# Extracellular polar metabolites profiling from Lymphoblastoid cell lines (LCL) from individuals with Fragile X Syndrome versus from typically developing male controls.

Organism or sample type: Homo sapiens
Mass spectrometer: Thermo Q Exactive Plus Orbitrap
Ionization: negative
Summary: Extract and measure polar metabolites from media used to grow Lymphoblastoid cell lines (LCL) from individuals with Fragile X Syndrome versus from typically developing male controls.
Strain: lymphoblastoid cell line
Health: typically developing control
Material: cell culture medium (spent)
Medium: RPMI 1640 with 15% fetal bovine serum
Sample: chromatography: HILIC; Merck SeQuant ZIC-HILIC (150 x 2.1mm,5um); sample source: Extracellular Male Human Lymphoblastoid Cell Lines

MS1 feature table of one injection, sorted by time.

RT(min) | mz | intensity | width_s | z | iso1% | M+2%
3.91 | 112.050 | 5.3e4 | 7 | - | - | -
3.91 | 145.059 | 5.1e4 | 12 | - | - | -
3.91 | 206.068 | 5.1e4 | 6 | - | - | -
3.91 | 135.944 | 4.9e4 | 36 | - | - | -
3.91 | 215.057 | 4.7e4 | 20 | - | - | -
3.93 | 118.926 | 7.5e4 | 123 | - | - | -
3.93 | 164.034 | 5.3e4 | 14 | - | - | -
3.98 | 136.039 | 6.6e4 | 26 | - | - | -
4.01 | 158.060 | 6.0e4 | 9 | - | - | -
4.01 | 125.071 | 5.5e4 | 33 | - | - | -
4.03 | 242.013 | 2.1e5 | 13 | - | - | -
4.03 | 255.089 | 1.5e5 | 23 | - | - | -
4.03 | 181.994 | 6.1e4 | 13 | - | - | -
4.03 | 164.057 | 6.0e4 | 6 | - | - | -
4.03 | 131.060 | 5.1e4 | 16 | - | - | -
4.03 | 92.013 | 5.1e4 | 16 | - | - | -
4.03 | 76.987 | 5.1e4 | 6 | - | - | -
4.03 | 137.054 | 5.0e4 | 16 | - | - | -
4.03 | 216.052 | 4.7e4 | 16 | - | - | -
4.06 | 146.046 | 9.2e4 | 43 | - | - | -
4.06 | 201.041 | 6.8e4 | 6 | - | - | -
4.06 | 192.077 | 6.7e4 | 12 | - | - | -
4.06 | 164.065 | 5.9e4 | 17 | - | - | -
4.06 | 109.003 | 5.9e4 | 20 | - | - | -
4.06 | 215.068 | 5.8e4 | 17 | - | - | -
4.06 | 217.084 | 5.4e4 | 6 | - | - | -
4.08 | 112.022 | 9.9e4 | 14 | - | - | -
4.10 | 92.928 | 6.1e4 | 19 | - | - | -
4.11 | 272.883 | 7.6e4 | 73 | - | - | -
4.13 | 186.040 | 1.3e5 | 19 | - | - | -
4.13 | 92.994 | 6.7e4 | 14 | - | - | -
4.13 | 115.002 | 5.8e4 | 54 | - | - | -
4.13 | 142.050 | 5.1e4 | 25 | - | - | -
4.15 | 227.997 | 2.3e5 | 14 | 1 | 11 | -
4.15 | 211.061 | 1.2e5 | 19 | - | - | -
4.15 | 106.036 | 8.7e4 | 19 | - | - | -
4.15 | 207.088 | 7.1e4 | 23 | - | - | -
4.15 | 217.084 | 7.0e4 | 13 | - | - | -
4.15 | 241.120 | 6.6e4 | 6 | - | - | -
4.15 | 168.040 | 6.1e4 | 16 | - | - | -
